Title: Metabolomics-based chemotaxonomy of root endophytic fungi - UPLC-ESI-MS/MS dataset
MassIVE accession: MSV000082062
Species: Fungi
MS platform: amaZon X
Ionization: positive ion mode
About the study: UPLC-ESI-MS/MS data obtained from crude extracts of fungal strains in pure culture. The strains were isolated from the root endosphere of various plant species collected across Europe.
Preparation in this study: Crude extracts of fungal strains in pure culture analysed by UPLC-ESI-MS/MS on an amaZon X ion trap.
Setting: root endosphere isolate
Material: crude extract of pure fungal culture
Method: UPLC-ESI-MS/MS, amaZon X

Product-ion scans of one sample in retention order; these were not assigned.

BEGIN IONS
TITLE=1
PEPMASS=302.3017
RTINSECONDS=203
199.0251 5
211.0706 5
254.0187 7
267.2215 5
270.0519 15
270.9806 41
272.0349 100
273.0095 9
283.1031 24
284.0488 5
285.0861 5
END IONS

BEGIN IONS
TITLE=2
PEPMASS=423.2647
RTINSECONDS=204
218.1156 68
269.0446 100
278.1144 96
328.9283 55
365.7203 75
367.7621 50
368.1147 88
377.9723 51
379.0142 80
386.8847 65
398.8335 91
404.1117 71
404.2997 58
405.2589 53
END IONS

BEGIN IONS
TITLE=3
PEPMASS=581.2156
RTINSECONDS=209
198.9864 6
213.0120 6
227.9897 7
254.0627 15
270.1108 8
270.9642 13
272.0468 38
273.0006 7
302.0564 100
303.0712 17
END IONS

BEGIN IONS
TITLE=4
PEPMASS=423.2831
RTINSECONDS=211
275.0341 25
281.9180 12
301.1481 13
349.9749 13
379.1738 20
387.1726 16
388.1562 22
390.0170 11
390.9787 14
393.2422 14
404.0727 40
405.1571 100
406.1110 22
413.8031 12
END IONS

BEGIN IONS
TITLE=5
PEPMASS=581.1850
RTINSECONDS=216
212.9663 7
228.0102 4
254.1113 5
270.9993 15
272.0464 39
273.0506 6
301.0870 5
302.0257 100
303.0301 14
562.8586 5
END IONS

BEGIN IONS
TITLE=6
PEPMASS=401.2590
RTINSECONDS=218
133.0671 100
145.0395 37
163.1222 30
171.1006 24
177.0362 38
189.0495 42
195.0688 37
215.0654 33
239.1404 17
251.0661 57
295.0941 26
313.1092 46
357.1768 31
383.0989 43
END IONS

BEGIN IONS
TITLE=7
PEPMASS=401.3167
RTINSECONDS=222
133.0807 100
145.0614 35
151.0680 17
177.0251 46
189.0387 41
195.1859 34
207.0569 29
215.1266 26
239.0684 19
251.0973 49
295.1180 43
313.1321 44
357.1575 51
383.2056 25
END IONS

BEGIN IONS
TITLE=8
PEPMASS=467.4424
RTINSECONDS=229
157.0785 100
325.7737 15
334.0907 39
335.1942 19
336.9634 10
407.0220 9
423.1605 51
425.1334 11
436.0259 13
447.1532 14
448.1571 13
449.1995 32
451.0815 10
464.9384 9
END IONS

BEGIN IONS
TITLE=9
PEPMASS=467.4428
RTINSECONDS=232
157.1463 52
301.9201 20
334.0406 73
335.0477 17
346.9593 18
377.1576 31
379.2119 30
406.2187 33
420.9942 22
423.2130 100
448.0418 19
448.2704 23
449.1630 22
450.9483 17
END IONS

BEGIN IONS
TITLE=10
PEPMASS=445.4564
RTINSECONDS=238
133.0635 98
145.0692 73
177.0501 100
189.0383 54
215.1317 45
239.1635 77
251.0973 62
283.1662 36
295.1307 87
339.1677 76
357.1508 66
401.1960 73
427.2156 50
429.1793 38
END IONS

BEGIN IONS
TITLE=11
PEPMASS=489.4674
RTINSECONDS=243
145.0739 50
177.0806 70
189.0335 57
207.1096 37
215.1062 40
239.0701 58
251.0918 53
295.1570 55
339.1990 37
357.1201 23
383.2117 45
401.2007 100
445.2544 50
471.2034 34
END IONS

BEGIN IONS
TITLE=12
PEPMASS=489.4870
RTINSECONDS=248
145.1003 26
177.0439 38
188.9731 33
215.0884 25
221.0660 21
239.0664 47
251.1258 50
295.1692 28
339.1965 20
383.1094 20
401.2852 49
445.1461 100
446.3073 23
471.2383 28
END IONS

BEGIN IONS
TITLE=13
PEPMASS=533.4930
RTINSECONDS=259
177.0984 100
215.0484 32
221.1017 34
239.1042 55
251.0554 30
277.0994 27
283.0954 55
295.1290 30
327.1596 65
339.0941 28
383.1107 38
401.1787 24
445.1891 59
489.2577 50
END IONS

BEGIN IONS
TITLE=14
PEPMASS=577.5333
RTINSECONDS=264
189.0323 28
207.1154 24
215.1602 34
239.1203 54
283.1911 33
295.0941 45
327.2202 29
339.1190 73
383.1404 24
428.3669 18
445.2317 22
489.2049 100
533.2682 62
559.2159 23
END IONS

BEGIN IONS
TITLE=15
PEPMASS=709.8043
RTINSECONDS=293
319.0446 8
411.1099 8
412.1300 11
413.1230 100
414.1431 26
645.9333 5
646.9556 5
665.2660 8
691.1035 6
END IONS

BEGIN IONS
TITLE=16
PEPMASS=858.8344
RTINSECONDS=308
283.1921 7
371.1854 6
425.0126 7
426.1190 7
427.0914 7
454.8810 7
455.1649 18
793.9401 9
821.9069 9
824.7482 7
838.3317 9
839.7493 6
841.3875 100
842.3506 26
END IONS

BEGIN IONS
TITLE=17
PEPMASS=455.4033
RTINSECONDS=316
283.1099 6
295.1381 4
317.2237 4
339.0452 6
396.1757 5
399.0724 6
401.1881 5
418.2199 5
419.1759 6
436.0706 18
437.1089 100
438.1192 20
439.1233 12
439.2802 5
END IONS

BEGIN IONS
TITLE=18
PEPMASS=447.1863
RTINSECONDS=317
181.0791 5
209.1472 35
237.1273 100
238.0871 14
265.1245 17
283.1916 4
411.1787 10
427.1685 13
428.1193 5
429.1554 18
430.1675 9
END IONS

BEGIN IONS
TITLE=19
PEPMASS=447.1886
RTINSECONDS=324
209.1027 18
237.1276 40
291.0339 100
293.0387 24
307.1050 23
309.0745 39
319.0678 18
335.0568 54
411.0600 18
427.1683 34
428.1046 92
429.1088 59
430.1754 40
431.1326 27
END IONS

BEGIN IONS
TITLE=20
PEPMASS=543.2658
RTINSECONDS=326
253.0048 7
338.1246 17
397.0868 7
398.0818 100
399.0836 16
400.1084 7
483.1100 22
484.1244 10
516.0990 6
524.1614 28
525.1150 15
525.8875 11
526.2415 13
527.2283 12
END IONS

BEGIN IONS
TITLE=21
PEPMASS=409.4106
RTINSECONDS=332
239.0038 12
280.9856 16
293.1096 15
309.0736 100
310.0538 18
321.0956 13
337.1110 37
338.1283 12
351.0781 29
352.0685 12
363.1392 23
373.1600 13
391.0929 37
392.0968 19
END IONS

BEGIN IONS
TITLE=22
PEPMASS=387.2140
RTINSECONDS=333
269.0834 15
272.1411 9
285.1154 12
287.0643 17
301.0896 11
309.1646 25
327.0786 33
329.1414 13
345.1368 20
351.1417 23
368.1578 13
369.1154 100
370.1278 22
371.1449 9
END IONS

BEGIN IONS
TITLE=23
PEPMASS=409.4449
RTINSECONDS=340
189.1214 22
242.0952 39
259.1251 12
260.1516 31
271.1243 14
291.0776 10
309.0747 100
310.1183 13
337.0357 11
349.0753 11
351.0530 12
391.1306 50
392.1306 23
399.0708 10
END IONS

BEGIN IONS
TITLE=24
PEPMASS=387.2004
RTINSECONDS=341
269.1258 5
285.0997 6
287.0927 14
301.1026 5
309.1166 11
327.1473 15
329.0718 17
345.1291 5
351.1332 17
367.1635 5
369.1136 100
370.1156 11
END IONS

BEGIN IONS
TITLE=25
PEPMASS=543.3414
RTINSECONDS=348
168.0479 4
253.0294 10
338.0787 14
339.0720 4
398.0975 100
399.0919 17
483.1383 7
END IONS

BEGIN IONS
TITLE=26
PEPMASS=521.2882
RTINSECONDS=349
358.0996 15
359.1161 6
443.1622 4
503.1167 100
504.0863 16
END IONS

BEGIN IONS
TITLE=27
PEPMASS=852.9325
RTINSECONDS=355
398.3251 18
399.3024 4
706.4297 100
707.3879 44
708.3961 9
END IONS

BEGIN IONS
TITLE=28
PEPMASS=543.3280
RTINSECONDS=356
193.0132 6
245.1220 5
252.9567 7
317.0451 5
337.9955 6
398.1065 100
399.1027 12
457.1492 9
483.1147 7
484.1674 5
507.9272 5
524.2270 13
525.1978 11
526.2117 20
END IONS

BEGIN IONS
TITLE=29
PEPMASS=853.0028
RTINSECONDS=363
398.3126 13
405.1416 8
423.1626 100
424.1847 16
435.1112 7
449.1508 5
450.0934 6
451.1390 29
452.1057 6
453.1281 17
706.4083 45
707.3918 17
708.3969 8
END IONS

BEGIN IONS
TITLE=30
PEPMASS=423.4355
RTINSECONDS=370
285.0388 4
332.0866 6
333.1231 7
335.1673 5
355.1444 4
377.1465 5
379.1664 6
387.1311 9
393.1338 4
404.1130 12
405.1477 100
406.1869 25
407.0932 6
END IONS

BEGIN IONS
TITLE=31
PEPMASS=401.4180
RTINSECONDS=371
201.1349 10
213.1952 14
319.3219 10
325.2082 9
335.2370 10
337.2470 11
347.2190 21
355.2610 9
365.2180 51
366.1599 9
381.2154 14
382.1860 11
383.2042 100
384.1545 17
END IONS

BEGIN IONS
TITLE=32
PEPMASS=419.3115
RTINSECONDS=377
365.2442 14
366.3089 5
383.2272 39
384.2317 12
401.2158 100
402.2032 23
END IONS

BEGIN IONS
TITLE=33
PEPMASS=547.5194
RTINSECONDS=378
232.9476 10
234.9448 5
292.9641 8
294.9486 5
300.0117 5
359.9693 27
361.9915 10
420.0221 100
421.0122 21
421.9820 43
460.0585 10
462.0231 6
END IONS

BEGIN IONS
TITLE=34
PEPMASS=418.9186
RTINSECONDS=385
199.1409 9
215.1074 9
283.0963 37
284.0978 12
323.1893 8
365.2447 24
381.2055 37
382.2138 14
383.1985 54
384.1672 13
399.1631 82
400.1912 43
401.2131 100
402.2475 14
END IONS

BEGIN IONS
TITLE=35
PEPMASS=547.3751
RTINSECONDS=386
232.9224 7
292.9397 8
299.9911 5
359.9838 19
361.9865 10
420.0201 100
421.0226 18
422.0338 40
460.0456 10
462.0206 5
END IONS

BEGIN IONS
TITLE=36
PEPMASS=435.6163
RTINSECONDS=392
309.1213 16
375.1085 13
377.1677 14
381.1189 15
389.1155 74
390.0934 13
391.2108 14
398.2078 11
399.1802 31
407.1205 11
417.1596 100
418.2375 30
419.1581 52
422.0731 16
END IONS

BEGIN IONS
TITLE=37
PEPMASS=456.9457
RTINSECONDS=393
267.1544 13
283.1085 12
311.1087 12
355.0709 23
357.1154 69
358.0993 11
379.1128 14
397.0962 22
419.1311 20
421.2397 35
437.1429 100
438.1640 47
439.1698 44
440.1674 15
END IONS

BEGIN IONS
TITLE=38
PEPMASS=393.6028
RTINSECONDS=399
237.0569 39
255.1401 33
293.0287 97
294.0776 28
307.1161 44
335.0884 54
337.0649 23
357.2076 24
374.2331 26
375.2189 65
376.1645 36
377.1825 76
378.1365 100
379.0667 39
END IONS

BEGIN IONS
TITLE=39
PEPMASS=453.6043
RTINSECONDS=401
267.0766 6
285.1050 100
286.1033 17
353.1029 7
356.1144 9
377.1468 23
395.1648 22
396.1660 6
397.0740 6
417.1798 11
434.1432 12
435.1628 44
436.2022 12
437.1995 15
END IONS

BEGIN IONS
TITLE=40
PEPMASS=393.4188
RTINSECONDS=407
175.1452 7
241.0932 7
293.0934 9
294.1064 7
317.1246 5
329.2173 5
333.1451 9
335.1246 10
347.1303 12
374.2326 6
375.1403 27
376.1428 11
377.0841 100
378.0313 19
END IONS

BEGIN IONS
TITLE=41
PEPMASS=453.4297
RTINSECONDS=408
267.1495 10
285.1060 100
286.0836 18
295.0915 24
337.0914 16
353.1154 11
355.1000 14
377.1322 13
395.0324 18
409.1483 12
418.2131 11
434.1189 20
435.1730 60
437.2099 42
END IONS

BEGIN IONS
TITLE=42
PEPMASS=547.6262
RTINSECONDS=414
300.0298 5
360.0221 28
361.0541 8
362.0075 13
420.0134 100
421.0065 15
422.0213 39
460.0527 5
529.2770 6
END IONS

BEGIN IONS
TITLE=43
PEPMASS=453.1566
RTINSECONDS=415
285.1071 43
321.1327 36
337.1506 18
377.2002 37
391.1951 16
395.1112 24
407.1956 14
415.1635 13
417.1965 14
433.1494 96
434.1654 32
435.1798 100
436.1395 31
437.1190 31
END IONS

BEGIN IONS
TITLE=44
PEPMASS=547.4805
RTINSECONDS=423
292.9366 5
341.9770 5
360.0190 42
361.0080 6
362.0033 14
420.0226 100
421.0359 16
421.9907 36
487.0495 7
489.0081 4
529.0720 6
END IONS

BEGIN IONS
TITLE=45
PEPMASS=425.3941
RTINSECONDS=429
380.2207 4
381.1605 9
382.1940 5
389.1639 6
405.3977 4
406.1392 12
407.1885 100
408.1446 33
409.1085 4
END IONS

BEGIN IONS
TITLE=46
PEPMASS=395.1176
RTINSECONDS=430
243.0896 30
291.1632 19
293.1472 22
331.1790 22
333.2188 29
335.1960 20
337.1396 33
349.1711 39
351.2201 18
359.1473 22
375.1663 49
376.1161 17
377.1436 100
378.1404 33
END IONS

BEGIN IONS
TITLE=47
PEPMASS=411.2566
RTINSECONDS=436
209.0514 10
227.0992 35
295.0949 12
333.1814 13
347.1561 18
349.1813 50
365.1662 35
366.1937 9
375.1554 62
376.1575 21
391.1686 35
392.2498 15
393.1626 100
394.1468 26
END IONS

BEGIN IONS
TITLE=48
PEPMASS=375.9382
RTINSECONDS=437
313.1382 14
315.1533 33
316.1180 12
317.0937 19
329.1620 58
330.0903 12
331.2484 19
333.1312 31
339.1062 12
347.1260 74
348.1932 16
357.1410 100
358.1575 27
359.1527 13
END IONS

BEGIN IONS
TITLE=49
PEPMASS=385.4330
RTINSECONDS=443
201.1458 5
213.1380 6
215.1792 6
231.0988 6
255.1590 5
291.1776 5
321.1843 5
337.2049 9
339.2341 12
340.2596 5
349.2361 20
350.1912 5
367.2232 100
368.2295 26
END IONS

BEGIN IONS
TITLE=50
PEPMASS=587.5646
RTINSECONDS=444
351.0389 5
353.1173 11
397.3087 6
407.2048 6
425.2440 100
426.1865 28
541.2867 6
551.2000 5
559.2386 18
560.3433 5
569.2109 16
570.2236 8
END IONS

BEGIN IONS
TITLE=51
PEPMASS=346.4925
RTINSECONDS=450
282.2874 4
310.2539 14
328.2780 100
329.2430 24
END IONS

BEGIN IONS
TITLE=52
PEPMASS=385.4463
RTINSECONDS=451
149.1841 5
201.1345 4
203.1421 5
215.1656 6
231.1628 9
321.1793 5
337.1558 7
339.2018 11
340.2302 7
349.2287 26
350.1872 5
366.2747 8
367.2254 100
368.1714 22
END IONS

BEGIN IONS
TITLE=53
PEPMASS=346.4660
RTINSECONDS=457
310.2990 17
311.3242 5
328.2332 100
329.2731 22
END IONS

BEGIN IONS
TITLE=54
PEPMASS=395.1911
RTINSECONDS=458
243.0880 36
263.1564 17
291.1621 26
293.1473 17
305.1508 15
317.1505 18
331.1894 22
335.1069 19
349.1790 41
359.1404 30
375.1501 28
376.1685 17
377.1726 100
378.1960 17
END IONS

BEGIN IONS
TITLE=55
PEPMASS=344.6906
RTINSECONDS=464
241.2344 9
280.2574 48
281.2358 16
282.3109 11
291.2155 4
298.2661 58
299.2391 10
326.2449 100
327.2092 17
328.2205 9
END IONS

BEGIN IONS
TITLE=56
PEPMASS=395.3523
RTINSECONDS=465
243.1075 73
263.1505 31
289.1832 34
291.1755 51
293.1132 37
305.1599 34
317.1517 47
331.2105 59
335.1439 40
337.1446 36
349.2371 45
359.1588 57
377.1705 100
379.1192 43
END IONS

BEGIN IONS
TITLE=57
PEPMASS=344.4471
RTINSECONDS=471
240.2125 100
241.2136 19
280.2396 6
298.2662 11
326.2370 16
327.2321 5
END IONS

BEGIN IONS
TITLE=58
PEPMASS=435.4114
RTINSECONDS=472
373.1161 7
389.1888 10
391.1858 100
392.2160 30
417.1664 56
418.1823 15
419.1643 8
END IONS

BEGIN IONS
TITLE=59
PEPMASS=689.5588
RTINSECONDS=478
192.0940 16
220.0193 11
341.1335 28
368.8228 8
369.1241 100
370.1326 18
423.1750 11
512.2417 15
513.2103 8
621.1634 8
671.2047 7
672.0599 8
672.3685 7
687.2816 39
END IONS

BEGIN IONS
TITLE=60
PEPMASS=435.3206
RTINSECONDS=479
373.2352 6
375.2012 25
389.1801 7
390.2000 6
391.2002 100
392.1973 22
398.0806 4
399.2484 4
415.1760 5
416.2167 5
417.1395 40
418.1591 12
419.1958 14
END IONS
